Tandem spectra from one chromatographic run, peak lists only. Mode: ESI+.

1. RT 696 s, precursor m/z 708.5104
708.511|100
706.574|9
706.530|11
705.520|10
665.458|12
664.455|43
663.451|85
608.391|33
607.474|4
607.391|60
552.330|19
551.328|47
497.270|7
496.266|23
495.265|62
440.205|18
439.828|4
439.202|53
384.148|8
383.138|20
327.077|9
184.071|31

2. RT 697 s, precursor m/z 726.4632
687.442|10
686.439|38
685.436|100
337.275|3
184.071|5

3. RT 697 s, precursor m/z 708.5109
708.510|100
706.545|13
705.542|7
705.490|4
665.463|6
664.458|27
663.456|67
609.411|4
608.401|14
607.388|34
552.331|7
552.298|3
551.326|29
496.269|10
495.267|44
440.204|8
439.202|27
383.141|11
328.091|5
327.077|12
251.051|4
184.072|20

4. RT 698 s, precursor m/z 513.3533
513.355|100
511.483|2
511.362|2
510.399|2
510.244|3
462.262|2
449.371|2
427.328|2
410.463|2
403.360|2
394.205|2
334.012|2
290.182|11
289.173|4
282.278|2
282.077|2
180.078|2
175.109|3
148.121|3
138.064|10
123.036|3
105.031|2

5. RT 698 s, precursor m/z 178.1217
178.120|100
138.103|9
137.067|4
119.048|14
92.055|4

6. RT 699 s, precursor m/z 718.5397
718.546|54
716.530|14
715.521|20
714.556|6
663.451|15
579.523|20
578.523|43
578.413|6
577.518|95
577.470|7
575.494|7
552.322|9
551.328|13
495.270|16
383.132|6
339.287|10
326.275|7
325.274|6
215.026|6
184.070|100
121.100|6
111.116|8

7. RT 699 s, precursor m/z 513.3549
513.353|100
511.381|9
511.346|8
510.464|7
499.599|8
457.427|10
292.190|8
291.180|9
291.104|7
290.182|13
279.210|8
258.221|6
203.103|8
178.132|6
177.129|6
175.148|8
142.029|21
123.036|8
121.102|9
119.083|8
95.085|7
85.026|26

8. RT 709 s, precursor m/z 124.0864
124.087|100
116.933|2

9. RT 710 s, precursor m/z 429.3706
429.370|100
427.339|4
427.308|5
413.386|3
412.359|5
411.378|5
398.958|3
393.342|5
331.289|4
239.077|3
199.144|3
197.023|3
184.073|3
177.126|3
167.023|3
161.095|5
159.113|6
147.079|3
133.101|5
125.130|3
125.056|3
92.070|3

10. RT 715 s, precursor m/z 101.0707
101.071|100
98.003|4

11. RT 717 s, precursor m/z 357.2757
357.276|100
355.264|29
355.203|9
351.219|9
339.022|8
283.303|6
277.203|8
267.271|9
265.250|7
264.264|10
255.863|10
254.134|10
253.115|14
234.162|8
233.059|9
232.906|8
207.145|14
199.018|6
185.051|8
179.194|9
169.090|7
96.089|11

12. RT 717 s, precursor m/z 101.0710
101.071|100
89.002|9

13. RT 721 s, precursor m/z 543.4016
543.402|100
541.475|4
541.387|50
541.278|5
540.525|4
505.427|2
479.324|3
463.834|2
440.987|2
439.363|3
345.248|2
290.186|3
270.273|2
215.180|3
207.995|2
191.171|2
191.094|3
187.137|2
179.175|2
175.151|3
155.119|2
109.101|3

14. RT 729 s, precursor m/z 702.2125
702.217|10
700.522|15
699.519|22
446.117|14
445.116|53
430.087|9
429.086|28
373.094|22
372.100|31
371.099|100
359.026|22
356.071|18
355.068|53
299.061|33
297.080|25
285.008|23
281.051|11
267.000|10
225.041|25
224.066|9
223.063|37
184.071|23

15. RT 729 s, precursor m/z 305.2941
305.290|100
303.277|12
303.132|11
266.062|7
259.206|7
251.151|4
243.197|10
212.239|6
187.111|6
179.181|7
175.110|9
161.134|5
146.106|7
141.091|6
111.081|10
93.068|14
92.057|8

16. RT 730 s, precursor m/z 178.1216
178.124|100
135.918|6
135.076|3
119.051|9
101.095|7

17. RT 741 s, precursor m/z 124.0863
124.086|100
124.039|24
123.091|23

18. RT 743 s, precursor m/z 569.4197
569.418|100
567.398|2
554.470|2
549.550|2
531.499|1
531.446|1
331.255|1
318.217|1
291.203|1
290.187|2
282.274|1
263.156|2
262.154|9
250.250|1
247.132|2
219.133|1
208.106|2
192.104|2
191.102|6
190.131|1
180.114|4
179.111|1

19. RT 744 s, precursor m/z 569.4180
569.416|100
567.566|1
567.469|2
567.411|1
566.472|1
318.215|1
311.286|1
291.237|1
290.189|4
282.289|1
263.164|2
262.153|4
205.120|1
203.138|1
200.896|2
192.112|1
191.106|5
190.127|1
189.123|2
180.114|2
177.089|2
175.110|1

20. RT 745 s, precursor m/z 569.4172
569.417|100
567.472|1
567.432|2
567.403|2
553.497|1
551.483|1
549.527|1
549.448|1
548.216|1
531.458|1
523.435|1
303.193|1
290.186|4
264.266|1
263.155|1
262.156|2
261.146|1
247.134|1
196.174|1
192.104|2
191.103|5
147.086|1

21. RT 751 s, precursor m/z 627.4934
627.494|89
625.551|28
625.479|100
624.480|7
611.513|3
610.498|8
609.485|9
401.336|5
383.326|4
365.319|8
347.253|3
346.243|5
329.242|3
318.212|4
307.272|2
275.164|3
255.210|2
248.175|4
247.165|5
233.156|4
180.111|3
115.086|8

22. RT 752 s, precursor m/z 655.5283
655.531|100
653.511|10
652.585|2
652.502|5
652.406|2
617.538|3
600.853|3
589.516|3
573.466|2
571.488|2
544.486|2
534.504|3
459.392|3
346.240|4
250.229|2
237.167|2
175.146|3
170.150|2
131.085|3
126.022|2
125.103|2
121.102|3

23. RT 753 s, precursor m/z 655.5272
655.527|100
653.503|8
652.436|2
619.565|2
617.557|2
617.514|3
614.558|2
594.475|2
585.045|2
365.197|2
363.210|2
346.252|2
309.290|2
295.251|2
280.297|2
279.226|2
260.956|2
208.146|2
161.130|2
135.117|2
119.084|2
106.067|2

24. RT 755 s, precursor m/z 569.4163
569.417|100
567.553|2
567.389|3
566.181|2
551.520|2
521.430|2
317.278|2
307.260|2
296.784|2
290.184|4
259.247|2
247.177|2
234.152|2
219.098|3
194.997|2
191.104|2
181.083|2
180.075|2
179.180|2
175.100|2
148.112|2
133.099|2

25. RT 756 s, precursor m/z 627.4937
627.491|42
625.552|35
625.481|100
625.397|7
610.508|2
609.482|4
401.335|4
383.327|8
366.317|5
365.314|4
357.312|3
347.304|2
347.255|3
346.248|4
318.217|3
289.167|2
275.157|2
247.165|3
233.151|2
205.122|2
179.103|2
115.085|9

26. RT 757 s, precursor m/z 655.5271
655.523|100
653.562|3
653.508|17
653.457|4
653.340|2
652.498|5
618.493|3
617.561|4
613.532|3
555.731|2
545.511|3
471.411|4
348.283|2
306.279|3
247.141|3
213.094|3
187.150|5
178.992|3
165.090|3
163.147|2
135.105|2
118.091|2

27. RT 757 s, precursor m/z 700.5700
682.558|3
264.267|8
185.075|7
184.072|100
124.999|4

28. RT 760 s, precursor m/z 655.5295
655.531|100
653.512|21
652.540|3
652.468|4
637.550|2
617.545|7
611.942|2
607.585|2
546.492|3
515.444|4
411.371|3
307.261|4
258.896|2
250.222|3
249.217|2
247.238|4
246.232|2
207.177|2
182.990|3
151.143|2
149.135|2
135.115|2

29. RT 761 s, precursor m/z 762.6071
762.596|16
760.586|28
759.639|9
759.574|7
758.561|3
605.550|2
603.537|2
602.562|3
601.559|17
600.554|56
600.484|4
583.548|7
582.549|13
565.535|2
564.532|4
300.290|6
282.279|8
264.266|4
185.074|6
184.072|100
125.002|4

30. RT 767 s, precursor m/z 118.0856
118.086|100
76.934|5

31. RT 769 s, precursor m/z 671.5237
671.519|100
669.643|3
669.506|46
668.484|7
667.487|4
650.569|3
633.474|3
578.463|3
535.054|3
409.246|3
364.261|4
362.247|6
346.245|3
344.225|2
331.273|3
307.182|3
263.159|5
215.153|3
207.132|3
194.130|3
184.083|2
183.024|2

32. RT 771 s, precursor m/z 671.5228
671.521|100
669.591|4
669.510|52
669.408|4
668.595|4
668.516|4
668.466|4
364.254|6
335.220|3
313.270|4
307.256|3
293.291|2
282.277|3
273.181|3
263.162|5
259.202|2
235.153|2
234.157|3
233.144|2
173.099|2
157.011|2
115.079|2

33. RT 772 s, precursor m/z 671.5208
671.518|100
669.582|2
669.509|37
669.426|9
668.573|5
668.490|8
667.489|3
634.597|2
615.535|3
455.384|2
420.341|3
365.259|5
364.258|10
347.258|3
315.777|2
307.183|3
305.175|4
263.160|4
194.124|3
187.149|3
135.118|4
87.044|3

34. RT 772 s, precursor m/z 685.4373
685.435|100
683.517|23
682.542|17
681.534|4
646.463|4
643.437|5
635.963|4
615.514|5
574.521|7
573.501|3
557.456|5
447.256|4
383.144|3
377.340|4
374.125|3
372.109|3
285.210|3
223.124|5
184.064|4
164.006|5
123.046|4
81.040|4

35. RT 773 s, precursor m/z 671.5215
671.522|100
669.508|37
669.411|2
668.583|3
668.498|6
615.545|2
580.533|2
551.372|2
535.480|2
400.711|2
378.236|2
365.278|2
364.279|2
364.248|2
357.198|2
348.250|2
345.241|3
309.280|2
263.161|4
251.242|2
101.070|2
81.072|2

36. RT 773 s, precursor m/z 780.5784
778.555|4
777.578|5
766.660|5
642.578|6
641.588|9
640.574|5
604.594|4
484.282|4
420.318|11
392.286|3
372.098|6
362.273|7
361.273|26
330.279|4
322.348|4
269.224|4
264.266|26
185.075|8
184.072|100
119.084|4
95.085|3
81.070|4

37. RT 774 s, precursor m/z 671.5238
671.522|100
669.958|2
669.597|2
669.503|39
669.412|6
668.565|3
668.488|6
668.449|3
668.419|3
615.521|2
445.367|2
385.272|2
364.252|3
362.245|2
347.257|5
332.270|3
311.261|2
291.153|2
263.155|4
247.163|2
234.163|2
121.103|2

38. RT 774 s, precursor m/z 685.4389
685.434|100
683.510|16
683.190|4
682.616|4
682.549|10
682.487|8
681.517|4
664.448|3
649.486|3
619.556|3
615.507|3
547.448|4
545.438|3
527.483|4
523.469|5
381.272|4
377.890|3
374.289|3
340.289|3
201.159|5
193.113|3
145.999|3

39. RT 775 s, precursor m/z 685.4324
685.435|100
683.548|12
683.512|17
683.427|2
683.359|2
682.641|3
682.545|12
682.496|4
664.600|2
615.522|2
609.399|2
573.558|2
572.497|2
557.094|2
545.466|3
525.477|2
451.217|2
345.292|2
305.253|2
277.249|2
277.219|2
102.046|2

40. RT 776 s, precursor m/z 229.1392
229.140|100
204.985|7
188.113|11
150.065|10
149.068|8
148.088|17

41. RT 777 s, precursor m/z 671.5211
671.520|100
669.923|2
669.607|2
669.510|29
669.437|4
668.652|2
668.500|3
631.491|2
497.967|2
396.655|2
364.256|4
357.078|2
348.261|4
346.247|2
282.737|2
275.167|3
266.253|2
263.163|4
261.227|3
207.134|5
194.123|2
125.134|2

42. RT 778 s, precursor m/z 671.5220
671.521|100
669.509|19
669.417|6
668.656|2
668.495|5
659.980|2
651.407|2
617.557|2
592.456|2
589.500|2
502.496|3
487.446|2
452.408|2
347.255|7
307.196|3
300.292|3
296.274|2
207.115|2
194.125|2
175.119|2
155.089|2
95.083|3

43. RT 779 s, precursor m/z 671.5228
671.523|100
669.503|40
669.299|3
668.626|7
668.506|3
557.511|3
469.368|3
364.254|5
347.248|3
345.244|3
340.304|4
319.193|3
300.284|4
282.284|2
264.270|3
263.160|9
255.137|2
187.083|3
184.072|3
180.113|3
151.107|3
135.118|3

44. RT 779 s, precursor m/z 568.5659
568.571|100
552.569|7
551.565|22
550.554|65
532.541|8
312.332|6
310.312|7
285.299|8
284.294|43
284.251|10
283.279|6
279.233|7
266.284|37
262.154|6
261.212|5
256.262|13
254.286|6
149.128|7
138.133|5
135.117|5
133.104|5
111.111|5

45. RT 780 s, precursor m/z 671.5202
671.521|100
669.630|2
669.585|2
669.509|29
669.430|5
668.664|4
668.583|3
668.489|4
667.978|2
651.517|2
364.264|3
362.241|3
359.269|3
331.224|2
301.303|2
293.167|2
289.173|3
263.163|5
241.837|2
196.140|2
191.105|2
95.082|3

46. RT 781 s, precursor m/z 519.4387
519.438|100
517.424|6
517.334|4
517.261|3
501.331|3
486.497|4
471.356|3
471.262|3
466.412|4
418.951|4
399.223|3
343.786|4
306.178|3
303.228|3
301.058|4
258.910|4
241.155|4
211.207|3
184.071|4
173.128|4
107.110|3
81.069|3

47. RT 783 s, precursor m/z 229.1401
229.140|100
181.978|16
167.058|9
145.074|7
83.090|12

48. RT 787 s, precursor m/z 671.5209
671.520|100
669.511|49
669.423|4
668.512|10
668.339|2
611.565|2
547.609|2
391.346|3
364.269|3
362.241|8
348.260|2
346.232|2
305.229|2
290.147|3
264.208|2
263.248|3
263.158|3
253.190|2
201.143|2
191.102|3
141.115|2
131.069|2

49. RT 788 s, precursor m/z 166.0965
166.095|100
151.086|11
139.127|10
125.087|18
125.068|21
124.087|45
120.960|10
83.061|11

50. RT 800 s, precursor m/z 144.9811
144.978|55
131.962|24
121.965|100
118.063|10
85.040|5

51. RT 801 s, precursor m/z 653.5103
653.511|100
651.568|6
651.493|18
651.408|6
650.574|5
650.498|10
635.554|3
617.549|5
589.514|4
509.145|3
449.394|3
419.017|3
358.238|7
351.331|3
346.243|14
345.242|4
339.287|4
337.269|4
233.143|4
189.122|3
147.114|4
111.118|3

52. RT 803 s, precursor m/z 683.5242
683.523|100
681.636|2
681.545|11
681.504|8
680.620|5
680.551|4
680.477|2
669.606|2
665.619|2
633.330|1
607.471|2
571.500|2
487.514|1
456.404|1
429.316|1
422.263|1
354.227|1
265.210|1
247.203|1
172.127|1
139.074|1
104.062|2

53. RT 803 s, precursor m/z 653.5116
653.512|100
651.497|45
650.591|6
650.565|5
650.473|3
636.493|3
634.533|3
589.533|3
589.478|4
536.864|3
355.323|3
348.265|3
347.247|4
346.244|14
321.283|3
307.262|3
281.241|3
281.098|3
273.184|3
173.097|3
137.134|3
123.047|2

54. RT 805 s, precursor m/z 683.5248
683.527|100
681.513|14
680.549|5
680.488|7
680.395|2
679.539|2
607.374|4
543.499|3
542.492|3
540.059|2
539.280|2
526.721|3
427.418|3
417.343|3
305.185|3
263.158|2
227.164|3
221.084|2
181.098|2
126.021|2
121.098|2
101.074|3

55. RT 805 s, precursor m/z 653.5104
653.513|100
651.496|64
651.415|3
650.576|7
650.529|3
650.485|2
640.499|3
615.541|3
571.510|4
543.482|3
372.311|2
355.275|4
347.233|3
346.246|8
307.268|3
300.228|2
273.174|4
259.166|3
235.204|7
233.150|7
123.043|3
83.084|3

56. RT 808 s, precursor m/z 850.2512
850.254|14
684.653|24
519.144|12
503.114|12
445.113|28
415.032|13
373.102|21
372.103|27
371.100|86
359.034|19
356.068|31
355.067|100
301.058|11
300.059|15
299.063|56
297.080|11
285.008|14
283.042|14
281.048|13
265.020|13
225.038|20
149.046|12

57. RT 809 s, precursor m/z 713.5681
713.571|100
711.564|12
710.548|13
695.443|2
641.449|4
577.546|2
576.500|4
406.306|4
331.259|16
304.231|3
302.205|2
274.185|2
209.121|3
200.165|2
190.000|3
184.070|3
163.149|3
123.115|2
117.087|4
115.074|3
101.071|3
81.069|2

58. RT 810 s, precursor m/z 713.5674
713.565|100
711.847|4
711.551|17
710.539|7
642.601|3
576.499|2
575.496|11
549.488|3
537.922|2
337.279|2
332.267|4
331.257|12
303.231|4
301.697|2
298.880|2
287.086|2
282.280|2
247.828|2
175.111|3
158.109|2
118.083|2
115.076|2

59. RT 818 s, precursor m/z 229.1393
229.140|100
188.974|8
186.980|5
186.076|9
162.999|10
149.075|6
99.079|4

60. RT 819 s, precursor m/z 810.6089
810.602|24
808.664|3
807.570|4
628.546|3
627.530|4
526.320|2
344.914|2
185.068|4
184.072|100

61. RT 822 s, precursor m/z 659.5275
659.529|100
657.624|21
657.548|69
656.624|47
656.531|67
655.525|4
655.411|4
639.617|8
639.538|7
638.611|25
620.629|4
620.591|5
365.217|5
350.359|4
350.211|4
348.307|6
307.265|8
282.277|27
264.265|9
223.127|5
198.185|4
169.017|4

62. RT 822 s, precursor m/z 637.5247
637.519|100
635.510|16
635.459|4
635.325|5
634.608|4
634.538|6
634.479|4
622.552|4
618.553|4
617.554|4
571.512|4
544.499|4
527.493|4
391.346|4
353.286|4
331.256|9
330.256|38
273.185|9
243.210|6
176.144|4
161.134|5
115.066|4

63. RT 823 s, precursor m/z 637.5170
637.516|100
635.507|14
634.604|3
634.531|4
634.484|4
634.446|4
619.540|3
595.219|3
574.523|3
571.521|5
545.490|3
516.486|3
499.442|5
359.294|4
337.309|3
331.251|7
330.256|25
295.261|4
287.023|3
275.162|3
261.192|3
180.109|3

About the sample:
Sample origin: Mus musculus
Mass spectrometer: maXis
Study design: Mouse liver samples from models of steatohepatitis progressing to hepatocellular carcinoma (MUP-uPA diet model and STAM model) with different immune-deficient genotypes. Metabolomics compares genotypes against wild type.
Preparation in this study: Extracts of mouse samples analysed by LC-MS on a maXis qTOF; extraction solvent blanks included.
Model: MUP-uPA
Genotype: wild type
Data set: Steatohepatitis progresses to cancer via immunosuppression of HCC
